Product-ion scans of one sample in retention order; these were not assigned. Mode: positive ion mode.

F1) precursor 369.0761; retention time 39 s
<pre>
79.0559 -> 52
95.0840 -> 38
128.9880 -> 44
135.0010 -> 999
138.0822 -> 42
142.0159 -> 52
147.1144 -> 62
161.1304 -> 31
163.0105 -> 33
166.9449 -> 32
172.9825 -> 41
179.0289 -> 141
187.1477 -> 44
194.9370 -> 33
203.1043 -> 57
205.0282 -> 84
207.0233 -> 698
210.0750 -> 78
226.9243 -> 31
241.1704 -> 29
256.0213 -> 32
304.1581 -> 33
363.0548 -> 31
</pre>

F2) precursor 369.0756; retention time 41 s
<pre>
81.0674 -> 34
91.0521 -> 67
106.0227 -> 34
109.0986 -> 30
128.9836 -> 68
133.0080 -> 135
135.0023 -> 999
136.0729 -> 59
143.1182 -> 36
146.0768 -> 44
147.1152 -> 49
153.0177 -> 50
158.9849 -> 33
161.1307 -> 47
173.0098 -> 41
177.0329 -> 69
179.0269 -> 52
187.0247 -> 35
201.0104 -> 37
205.0296 -> 270
207.0233 -> 731
208.0295 -> 109
212.0931 -> 39
219.0159 -> 48
227.0029 -> 34
248.0236 -> 34
252.9517 -> 34
338.0536 -> 33
</pre>

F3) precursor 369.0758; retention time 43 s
<pre>
87.1001 -> 72
116.9646 -> 88
135.0021 -> 999
137.1293 -> 65
143.9235 -> 97
154.0618 -> 81
159.9776 -> 104
167.9322 -> 69
175.0036 -> 76
183.0914 -> 67
187.1088 -> 70
192.0118 -> 62
194.9430 -> 73
198.1704 -> 65
203.1001 -> 163
207.0246 -> 799
208.0268 -> 83
212.0987 -> 132
221.9929 -> 76
230.9304 -> 53
234.0558 -> 56
</pre>

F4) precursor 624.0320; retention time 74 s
<pre>
393.9691 -> 29
413.9780 -> 23
455.9878 -> 25
475.9893 -> 29
477.9896 -> 38
540.0055 -> 107
558.0164 -> 30
622.0286 -> 999
624.0358 -> 21
</pre>

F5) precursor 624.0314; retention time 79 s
<pre>
393.9684 -> 20
455.9880 -> 22
475.9952 -> 31
477.9900 -> 41
540.0058 -> 110
558.0170 -> 35
622.0289 -> 999
624.0321 -> 22
</pre>

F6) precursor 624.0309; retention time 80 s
<pre>
393.9687 -> 30
477.9880 -> 38
540.0047 -> 104
558.0179 -> 24
622.0284 -> 999
</pre>

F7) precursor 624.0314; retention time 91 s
<pre>
393.9705 -> 28
455.9882 -> 21
475.9915 -> 32
477.9893 -> 56
540.0052 -> 123
558.0173 -> 41
622.0293 -> 999
</pre>

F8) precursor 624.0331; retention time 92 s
<pre>
393.9689 -> 26
413.9757 -> 23
415.9727 -> 26
455.9867 -> 29
475.9927 -> 24
477.9890 -> 41
540.0050 -> 104
558.0166 -> 29
622.0294 -> 999
</pre>

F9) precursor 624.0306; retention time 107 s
<pre>
415.9705 -> 20
455.9874 -> 26
475.9934 -> 21
477.9879 -> 41
540.0065 -> 106
558.0151 -> 29
622.0276 -> 999
624.0317 -> 30
</pre>

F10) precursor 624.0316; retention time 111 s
<pre>
413.9746 -> 27
455.9879 -> 30
475.9963 -> 33
477.9904 -> 49
540.0073 -> 121
558.0161 -> 33
622.0293 -> 999
624.0330 -> 29
</pre>

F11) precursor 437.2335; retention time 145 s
<pre>
114.0517 -> 69
131.9731 -> 104
156.0744 -> 142
173.1112 -> 76
179.0478 -> 59
205.0703 -> 84
232.1741 -> 61
253.0564 -> 64
262.8189 -> 76
295.1899 -> 58
306.1188 -> 65
319.1930 -> 142
324.1756 -> 78
335.1365 -> 61
339.2242 -> 79
353.1267 -> 65
365.1758 -> 69
371.2323 -> 79
387.1067 -> 85
437.2362 -> 999
</pre>

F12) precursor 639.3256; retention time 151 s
<pre>
86.0947 -> 52
171.0732 -> 58
183.1484 -> 31
240.1288 -> 40
244.1325 -> 59
268.1310 -> 64
286.1413 -> 114
309.1533 -> 34
330.1230 -> 33
353.2258 -> 62
374.9543 -> 29
381.2102 -> 37
402.1038 -> 33
411.7224 -> 115
413.7178 -> 34
428.2026 -> 40
440.2325 -> 33
442.0866 -> 29
457.2107 -> 40
463.1171 -> 37
481.1147 -> 27
496.7604 -> 999
534.4262 -> 27
553.8093 -> 32
555.2851 -> 82
612.3121 -> 236
622.0367 -> 31
639.3301 -> 291
</pre>

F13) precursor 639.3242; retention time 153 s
<pre>
86.0954 -> 291
197.1277 -> 57
258.1421 -> 116
313.1593 -> 71
354.2103 -> 103
361.9760 -> 65
382.2193 -> 60
411.7217 -> 129
413.1321 -> 57
424.2415 -> 64
431.3818 -> 68
440.2415 -> 67
455.0893 -> 70
460.0563 -> 71
490.0402 -> 77
496.7622 -> 999
499.8532 -> 79
516.8399 -> 71
532.1794 -> 58
546.2272 -> 71
548.4957 -> 74
555.2830 -> 106
563.0095 -> 61
583.6686 -> 60
599.3832 -> 71
612.3051 -> 170
630.3369 -> 76
636.3826 -> 124
</pre>

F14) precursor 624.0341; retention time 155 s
<pre>
455.9850 -> 21
475.9920 -> 24
477.9898 -> 37
540.0047 -> 102
558.0178 -> 27
622.0295 -> 999
624.0350 -> 23
</pre>

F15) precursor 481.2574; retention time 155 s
<pre>
102.0880 -> 129
128.1044 -> 85
156.0104 -> 74
157.1352 -> 70
194.9501 -> 70
198.1217 -> 84
214.0991 -> 73
218.0073 -> 78
244.1132 -> 71
255.0100 -> 71
270.0055 -> 87
276.1524 -> 70
281.9242 -> 67
294.8684 -> 78
303.2268 -> 123
306.9705 -> 62
317.1828 -> 68
332.2238 -> 70
340.2277 -> 79
364.2830 -> 65
383.8799 -> 65
413.1704 -> 73
444.1490 -> 64
481.2596 -> 999
</pre>

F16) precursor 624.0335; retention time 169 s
<pre>
393.9709 -> 25
475.9948 -> 28
477.9872 -> 35
540.0051 -> 102
558.0137 -> 34
622.0283 -> 999
</pre>

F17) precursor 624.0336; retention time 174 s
<pre>
393.9710 -> 32
455.9878 -> 22
475.9949 -> 22
477.9861 -> 40
540.0056 -> 104
558.0164 -> 23
622.0300 -> 999
624.0322 -> 33
</pre>

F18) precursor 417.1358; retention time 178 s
<pre>
86.0968 -> 140
98.0594 -> 369
123.0087 -> 103
124.0763 -> 384
149.0198 -> 57
163.9058 -> 71
172.0748 -> 63
182.0884 -> 111
194.0485 -> 60
197.0719 -> 256
207.0564 -> 396
211.0866 -> 999
223.0823 -> 91
229.9604 -> 66
266.0522 -> 74
287.1476 -> 69
295.1871 -> 91
297.1535 -> 51
313.1239 -> 60
321.2090 -> 101
339.2142 -> 57
355.1473 -> 47
359.2468 -> 47
382.1112 -> 47
417.1360 -> 400
</pre>

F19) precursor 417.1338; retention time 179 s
<pre>
98.0588 -> 294
99.0626 -> 28
124.0745 -> 80
164.0363 -> 29
194.0485 -> 39
197.0700 -> 89
207.0553 -> 549
208.0583 -> 55
210.0786 -> 104
211.0862 -> 999
213.0971 -> 70
223.0874 -> 40
294.1265 -> 44
417.1349 -> 320
</pre>

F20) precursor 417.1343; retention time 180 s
<pre>
98.0594 -> 475
99.0631 -> 21
124.0743 -> 118
178.0532 -> 23
194.0477 -> 37
197.0705 -> 55
207.0558 -> 597
211.0863 -> 999
212.0930 -> 289
224.0922 -> 28
294.1220 -> 23
417.1347 -> 196
</pre>

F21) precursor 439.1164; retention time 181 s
<pre>
116.0675 -> 42
124.0754 -> 102
183.1489 -> 73
200.0382 -> 70
211.1436 -> 526
212.1444 -> 93
216.0246 -> 62
229.0382 -> 444
230.1574 -> 54
259.0862 -> 45
296.2332 -> 49
319.1945 -> 136
320.2083 -> 37
321.2094 -> 76
324.2258 -> 312
326.2068 -> 159
337.1777 -> 48
339.1510 -> 39
342.2329 -> 54
346.1034 -> 37
350.1394 -> 44
359.1004 -> 37
369.6779 -> 40
381.6994 -> 42
421.2860 -> 35
431.2477 -> 40
437.2328 -> 53
439.1174 -> 999
</pre>

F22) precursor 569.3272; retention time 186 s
<pre>
129.1060 -> 78
212.0954 -> 47
228.1676 -> 74
231.0970 -> 999
271.1010 -> 39
289.9532 -> 44
318.1441 -> 45
326.1980 -> 84
330.1570 -> 71
339.2013 -> 128
356.2149 -> 58
379.0070 -> 42
386.9765 -> 40
404.7497 -> 50
416.1546 -> 42
426.2700 -> 42
432.4453 -> 48
438.1432 -> 43
445.7815 -> 40
455.2842 -> 45
468.2517 -> 121
490.0197 -> 44
510.6950 -> 46
531.0181 -> 40
549.2407 -> 50
553.3285 -> 55
561.7967 -> 40
567.3060 -> 61
</pre>

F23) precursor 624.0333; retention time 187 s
<pre>
393.9703 -> 25
475.9958 -> 20
477.9900 -> 36
540.0057 -> 131
558.0142 -> 46
622.0288 -> 999
</pre>

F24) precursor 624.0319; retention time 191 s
<pre>
331.9520 -> 21
393.9731 -> 32
413.9753 -> 22
455.9863 -> 20
475.9915 -> 29
477.9890 -> 46
540.0063 -> 105
558.0167 -> 51
622.0293 -> 999
624.0372 -> 22
</pre>

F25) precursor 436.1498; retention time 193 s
<pre>
97.9919 -> 66
120.0812 -> 69
129.1006 -> 61
148.0665 -> 51
159.0899 -> 89
166.0534 -> 63
196.0625 -> 999
208.9237 -> 100
210.1213 -> 62
212.0938 -> 105
229.0350 -> 49
239.0560 -> 48
252.9103 -> 45
308.0390 -> 51
319.1923 -> 234
321.2064 -> 188
333.0388 -> 45
360.9883 -> 49
</pre>

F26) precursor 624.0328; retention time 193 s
<pre>
393.9704 -> 33
475.9929 -> 32
477.9910 -> 41
540.0077 -> 128
558.0169 -> 28
622.0292 -> 999
624.0305 -> 29
</pre>

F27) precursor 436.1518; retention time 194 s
<pre>
98.0604 -> 26
109.1051 -> 30
123.0093 -> 92
136.0811 -> 31
152.0385 -> 48
159.0937 -> 29
166.0553 -> 32
196.0631 -> 999
197.0661 -> 102
198.1063 -> 40
212.0964 -> 73
221.1098 -> 26
230.0516 -> 27
234.0946 -> 32
245.1008 -> 23
260.1337 -> 26
261.1070 -> 25
265.8132 -> 28
272.8297 -> 29
289.0053 -> 26
309.1505 -> 30
319.1958 -> 120
325.1230 -> 29
335.9755 -> 26
344.1299 -> 31
358.1885 -> 29
376.3237 -> 30
416.1741 -> 28
</pre>

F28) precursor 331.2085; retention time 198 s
<pre>
98.9824 -> 101
112.9887 -> 101
137.0237 -> 64
140.0666 -> 53
143.1069 -> 67
152.0558 -> 55
156.8865 -> 67
167.0589 -> 48
170.9370 -> 48
174.0423 -> 64
185.0582 -> 62
186.8982 -> 52
191.0097 -> 62
209.0485 -> 108
212.0495 -> 53
227.8810 -> 53
250.0518 -> 64
272.1723 -> 53
329.1879 -> 130
331.2096 -> 999
</pre>

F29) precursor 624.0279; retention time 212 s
<pre>
393.9710 -> 29
455.9854 -> 27
475.9929 -> 24
477.9898 -> 45
540.0061 -> 105
558.0181 -> 34
622.0292 -> 999
</pre>

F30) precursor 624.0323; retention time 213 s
<pre>
393.9686 -> 31
475.9928 -> 23
477.9878 -> 37
540.0051 -> 113
558.0176 -> 30
622.0287 -> 999
624.0330 -> 29
</pre>

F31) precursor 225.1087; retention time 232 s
<pre>
77.0392 -> 87
101.9487 -> 123
107.0869 -> 85
120.0445 -> 74
128.9360 -> 73
135.9650 -> 92
152.0463 -> 170
153.0533 -> 123
179.0599 -> 999
181.0744 -> 129
207.0563 -> 153
</pre>

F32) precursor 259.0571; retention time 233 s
<pre>
81.0689 -> 42
84.9602 -> 147
97.9888 -> 110
99.0420 -> 53
111.0789 -> 47
123.0421 -> 71
126.0622 -> 50
133.0496 -> 56
135.1184 -> 57
143.9971 -> 999
149.1312 -> 80
155.1054 -> 53
160.9845 -> 164
162.9821 -> 52
165.0548 -> 65
181.9816 -> 77
195.1419 -> 82
198.9289 -> 55
203.0331 -> 96
208.1841 -> 42
210.9369 -> 41
215.0772 -> 58
223.1325 -> 58
239.0240 -> 45
243.0808 -> 44
256.2650 -> 123
</pre>

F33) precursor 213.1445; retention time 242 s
<pre>
90.9032 -> 25
93.0549 -> 23
97.9903 -> 22
120.0448 -> 43
130.0648 -> 80
143.0712 -> 22
146.0656 -> 24
159.0668 -> 999
172.0742 -> 155
</pre>

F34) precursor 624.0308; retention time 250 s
<pre>
393.9687 -> 27
455.9907 -> 24
475.9929 -> 32
477.9890 -> 42
540.0055 -> 117
558.0168 -> 39
622.0291 -> 999
624.0311 -> 21
</pre>

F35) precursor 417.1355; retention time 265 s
<pre>
86.0941 -> 68
98.0626 -> 141
111.0791 -> 67
123.0073 -> 50
124.0726 -> 52
149.0948 -> 66
156.0890 -> 55
169.0342 -> 64
178.0487 -> 66
179.0602 -> 66
194.0591 -> 71
197.0678 -> 83
207.0542 -> 608
211.0867 -> 999
212.0905 -> 219
216.0036 -> 58
223.0842 -> 79
267.1060 -> 63
278.8932 -> 55
293.1173 -> 110
296.1360 -> 68
300.9817 -> 48
302.1274 -> 54
319.1952 -> 78
337.2405 -> 59
360.2533 -> 59
417.1335 -> 298
</pre>

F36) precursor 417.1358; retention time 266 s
<pre>
98.0588 -> 259
117.9973 -> 49
137.0574 -> 55
148.1084 -> 39
155.9572 -> 40
159.9458 -> 40
177.1022 -> 40
189.9819 -> 44
194.0495 -> 95
207.0540 -> 438
211.0853 -> 999
223.0843 -> 157
233.1069 -> 77
239.8327 -> 52
240.9383 -> 37
259.2028 -> 45
270.9790 -> 53
279.2253 -> 37
295.2302 -> 39
299.9227 -> 46
305.2296 -> 46
314.8504 -> 39
321.1057 -> 44
330.1862 -> 47
367.1513 -> 40
383.2112 -> 50
402.0911 -> 35
417.1336 -> 107
</pre>

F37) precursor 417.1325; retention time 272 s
<pre>
96.0804 -> 21
98.0594 -> 62
124.0738 -> 21
166.0511 -> 28
194.0485 -> 52
197.0685 -> 51
207.0556 -> 327
209.1046 -> 38
211.0862 -> 999
223.0872 -> 77
237.1016 -> 41
295.1301 -> 65
373.1075 -> 51
403.1160 -> 54
417.1360 -> 120
</pre>

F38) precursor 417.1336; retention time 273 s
<pre>
98.0584 -> 206
124.0748 -> 31
194.0462 -> 55
196.0634 -> 32
197.0688 -> 52
207.0554 -> 291
210.0774 -> 47
211.0863 -> 999
212.0917 -> 338
223.0852 -> 79
235.0839 -> 29
237.0990 -> 29
295.1313 -> 82
373.1086 -> 26
403.1181 -> 35
417.1341 -> 111
</pre>

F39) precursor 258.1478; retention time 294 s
<pre>
84.9579 -> 109
97.9907 -> 60
116.0478 -> 50
118.0635 -> 42
130.0630 -> 119
132.0461 -> 61
134.0608 -> 43
144.0427 -> 192
154.0657 -> 46
158.0596 -> 360
159.0666 -> 318
162.0544 -> 42
166.0640 -> 45
170.0580 -> 102
172.0750 -> 212
173.0794 -> 80
175.0620 -> 86
180.0817 -> 54
184.0737 -> 999
188.0718 -> 83
197.0802 -> 54
198.0911 -> 944
199.0939 -> 185
200.0686 -> 44
201.0820 -> 40
212.1070 -> 130
226.1268 -> 100
258.1498 -> 403
</pre>

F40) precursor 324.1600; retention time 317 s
<pre>
79.0575 -> 88
109.1002 -> 83
130.1601 -> 77
137.1019 -> 93
145.0512 -> 133
147.9129 -> 54
157.0246 -> 82
160.0695 -> 131
167.9271 -> 96
171.0655 -> 77
172.0734 -> 146
183.0649 -> 82
197.0828 -> 296
200.0719 -> 155
208.0757 -> 999
211.0990 -> 102
222.0886 -> 93
225.0795 -> 120
226.0837 -> 243
236.0685 -> 522
250.0866 -> 317
264.1054 -> 135
268.2984 -> 62
285.1694 -> 69
286.2817 -> 69
319.1981 -> 70
</pre>

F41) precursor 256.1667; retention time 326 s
<pre>
88.9718 -> 37
97.9887 -> 51
101.9471 -> 38
128.1081 -> 37
134.9619 -> 111
143.9999 -> 80
150.9380 -> 44
158.0236 -> 82
159.0691 -> 37
162.0550 -> 37
165.0893 -> 36
175.0322 -> 34
176.9284 -> 41
181.9857 -> 44
185.0798 -> 30
193.9998 -> 37
194.9512 -> 68
196.0773 -> 33
199.9960 -> 58
201.0058 -> 38
206.9346 -> 38
212.2372 -> 970
222.1480 -> 39
227.2519 -> 34
239.1364 -> 36
243.0591 -> 33
254.1083 -> 62
256.1688 -> 999
</pre>

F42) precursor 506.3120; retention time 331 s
<pre>
131.0813 -> 17
138.9697 -> 17
159.0252 -> 17
182.0841 -> 56
210.0786 -> 472
212.0943 -> 219
235.0884 -> 33
236.0928 -> 153
249.1070 -> 15
250.1082 -> 150
261.0206 -> 17
270.1040 -> 18
277.2217 -> 52
295.2276 -> 56
316.7983 -> 18
331.1970 -> 16
332.8664 -> 16
351.1775 -> 15
389.1932 -> 23
405.1023 -> 17
434.2182 -> 21
449.2426 -> 81
450.2431 -> 54
452.1561 -> 15
475.3459 -> 16
491.2839 -> 68
504.3054 -> 72
506.3145 -> 999
</pre>

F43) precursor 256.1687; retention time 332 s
<pre>
146.0582 -> 29
158.0605 -> 38
159.0672 -> 724
160.0715 -> 107
168.0789 -> 121
172.0748 -> 301
184.0751 -> 999
185.0818 -> 514
187.0930 -> 36
198.0918 -> 57
256.1691 -> 450
</pre>

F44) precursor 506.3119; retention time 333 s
<pre>
93.0673 -> 21
105.0718 -> 27
123.0811 -> 25
140.1416 -> 18
153.1315 -> 19
173.1297 -> 16
197.0739 -> 50
210.0784 -> 406
212.0946 -> 170
228.1404 -> 18
236.0939 -> 106
241.0611 -> 17
250.1093 -> 97
266.1368 -> 18
277.2144 -> 77
295.2289 -> 136
308.2017 -> 21
343.1874 -> 17
345.8112 -> 19
350.9793 -> 17
377.0090 -> 16
407.0845 -> 16
449.2425 -> 179
473.0384 -> 18
491.2919 -> 83
493.2995 -> 25
504.2986 -> 92
506.3142 -> 999
</pre>

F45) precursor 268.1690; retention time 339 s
<pre>
81.0676 -> 40
112.0053 -> 57
127.0040 -> 42
128.0583 -> 48
133.9680 -> 52
145.0553 -> 133
154.0641 -> 46
159.0676 -> 617
163.9948 -> 46
172.0745 -> 225
176.9265 -> 54
184.0737 -> 462
196.0762 -> 227
210.0908 -> 999
211.0963 -> 332
213.1122 -> 49
224.1028 -> 74
226.1593 -> 57
235.1363 -> 52
268.1686 -> 742
</pre>

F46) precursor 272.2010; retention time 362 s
<pre>
130.0644 -> 14
158.0601 -> 15
159.0681 -> 603
160.0720 -> 80
168.0802 -> 33
172.0756 -> 302
173.0810 -> 58
184.0755 -> 266
185.0820 -> 115
186.0898 -> 56
198.0908 -> 17
270.1852 -> 150
272.2015 -> 999
</pre>

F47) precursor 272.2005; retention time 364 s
<pre>
158.0601 -> 18
159.0678 -> 631
160.0721 -> 79
168.0796 -> 33
172.0751 -> 287
173.0804 -> 57
184.0752 -> 229
185.0819 -> 108
186.0896 -> 45
198.0914 -> 18
270.1850 -> 135
272.2010 -> 999
</pre>

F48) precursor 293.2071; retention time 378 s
<pre>
107.0464 -> 21
159.0674 -> 98
168.0795 -> 135
169.0845 -> 30
172.0751 -> 36
183.0660 -> 30
184.0752 -> 999
185.0826 -> 692
196.0752 -> 37
266.1507 -> 26
</pre>

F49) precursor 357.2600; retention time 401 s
<pre>
74.9357 -> 79
95.0856 -> 63
102.0935 -> 52
111.0539 -> 59
114.9680 -> 56
125.0388 -> 53
136.1226 -> 96
153.1264 -> 110
163.1431 -> 56
172.0955 -> 46
186.9262 -> 57
194.8588 -> 88
219.9200 -> 51
230.2083 -> 82
242.1004 -> 43
276.0846 -> 60
295.1899 -> 55
311.1163 -> 41
357.2604 -> 999
</pre>

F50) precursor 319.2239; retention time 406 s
<pre>
67.0532 -> 96
84.9591 -> 101
95.0826 -> 55
134.1010 -> 42
140.0092 -> 42
159.0686 -> 170
172.0783 -> 138
184.0788 -> 72
196.0746 -> 103
200.1163 -> 47
210.0862 -> 77
240.2354 -> 59
257.1563 -> 47
280.2381 -> 44
306.1354 -> 49
319.2221 -> 999
</pre>

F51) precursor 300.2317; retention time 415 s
<pre>
130.0651 -> 24
159.0679 -> 427
168.0803 -> 66
169.0851 -> 15
172.0752 -> 301
173.0796 -> 44
184.0753 -> 459
187.0947 -> 20
198.0919 -> 30
212.1044 -> 10
214.1194 -> 14
215.1322 -> 11
242.1536 -> 18
298.2150 -> 417
300.2320 -> 999
</pre>

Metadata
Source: Pseudomonas aeruginosa
Instrument: impact
Sample: strain: PAO1; time: 72 h; medium: SCFM1 with 0.5% porcine gastric mucin
Project: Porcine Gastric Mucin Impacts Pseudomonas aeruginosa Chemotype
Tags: mucin, porcine gastric mucin, artificial sputum medium, ASM
